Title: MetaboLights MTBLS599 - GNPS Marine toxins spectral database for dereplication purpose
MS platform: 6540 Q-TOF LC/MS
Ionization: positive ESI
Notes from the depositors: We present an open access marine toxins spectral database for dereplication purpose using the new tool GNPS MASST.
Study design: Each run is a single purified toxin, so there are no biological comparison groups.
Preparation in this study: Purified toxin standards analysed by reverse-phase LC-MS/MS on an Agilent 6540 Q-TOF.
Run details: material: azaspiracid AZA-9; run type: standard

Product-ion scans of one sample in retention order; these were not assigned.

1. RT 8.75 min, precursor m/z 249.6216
strong (>30%): 60.0806 62.9285 64.9267 89.0596
medium (5-30%): 67.0529 69.0687 70.0643 71.0486 71.0847 73.0280 77.0381 79.0526 81.0698 83.0845 87.0439 91.0538 93.0682 95.0846 105.0681 109.1012 133.0845 184.0725

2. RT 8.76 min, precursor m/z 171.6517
strong (>30%): 62.9283 64.9270 77.0381 89.0589
medium (5-30%): 60.0440 60.0801 65.0375 67.0542 69.0701 70.0647 71.0491 71.0849 73.0280 79.0530 80.0520 81.0697 83.0851 87.0429 90.9761 91.0531 95.0846 133.0853

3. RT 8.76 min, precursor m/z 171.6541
strong (>30%): 62.9286 64.9266 89.0588
medium (5-30%): 60.0804 65.0380 67.0534 69.0693 70.0644 71.0486 71.0852 73.0277 77.0382 79.0529 80.0506 81.0696 87.0431 91.0537 93.0683 95.0845 107.0849 109.0997 133.0847

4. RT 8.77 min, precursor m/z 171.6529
strong (>30%): 62.9283 64.9262 89.0591
medium (5-30%): 60.0808 65.0377 67.0535 69.0693 70.0651 71.0488 71.0850 73.0276 77.0378 79.0533 81.0686 83.0848 87.0432 88.0752 91.0534 93.0681 95.0843 133.0850 135.1146

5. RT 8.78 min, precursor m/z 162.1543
strong (>30%): 62.9284 64.9264 89.0588
medium (5-30%): 60.0806 67.0535 69.0699 70.0647 71.0480 71.0856 72.0812 73.0278 77.0379 79.0532 80.0522 81.0685 83.0857 84.9590 87.0439 88.0741 91.0531 95.0847 133.0844

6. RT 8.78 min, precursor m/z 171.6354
strong (>30%): 62.9222 64.9201 89.0503
medium (5-30%): 60.0380 60.0735 65.0318 67.0471 69.0618 70.0575 71.0411 71.0776 73.0207 77.0303 79.0452 81.0608 87.0343 90.9668 91.0443 93.0591 95.0751 109.0887 133.0728

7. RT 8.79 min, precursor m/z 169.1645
strong (>30%): 62.9284 64.9266 89.0588
medium (5-30%): 60.0799 65.0383 67.0538 69.0691 70.0648 71.0485 71.0852 71.9286 73.0280 77.0383 79.0538 80.0501 81.0691 84.9594 87.0433 91.0538 93.0695 95.0843 133.0850

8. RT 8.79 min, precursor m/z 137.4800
strong (>30%): 62.9285 64.9266 89.0587
medium (5-30%): 60.0804 65.0378 67.0536 69.0691 70.0640 71.0490 71.0855 73.0280 77.0378 79.0538 80.0532 81.0693 83.0853 84.9593 87.0429 91.0533 93.0693 95.0847 133.0851

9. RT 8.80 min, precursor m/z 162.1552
strong (>30%): 62.9285 64.9266 89.0592
medium (5-30%): 60.0802 65.0381 67.0535 69.0693 70.0645 71.0853 72.9354 73.0275 73.0649 77.0377 79.0535 80.0530 81.0688 84.9585 87.0434 91.0540 93.0688 95.0841 133.0846

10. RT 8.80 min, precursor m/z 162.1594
strong (>30%): 62.9227 64.9208 89.0508
medium (5-30%): 60.0753 67.0475 69.0631 70.0581 71.0418 71.0788 72.9297 73.0214 77.0309 79.0463 81.0612 84.9516 87.0357 91.0453 94.0565 95.0764 133.0725
weak (<5%): 65.0327 93.0606

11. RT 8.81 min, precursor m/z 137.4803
strong (>30%): 62.9286 64.9265 89.0589
medium (5-30%): 60.0806 67.0534 69.0693 70.0644 72.9361 73.0284 77.0382 79.0534 80.0515 81.0683 84.9592 87.0435 91.0531 95.0848 133.0860
weak (<5%): 65.0382 83.0848 93.0695 106.0643

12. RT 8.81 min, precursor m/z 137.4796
strong (>30%): 62.9286 64.9265 89.0591
medium (5-30%): 60.0801 67.0537 69.0692 70.0640 71.0850 72.9361 73.0282 77.0382 79.0538 80.0505 81.0698 84.9591 87.0435 91.0529 93.0686 95.0845 133.0845
weak (<5%): 83.0850 115.0533
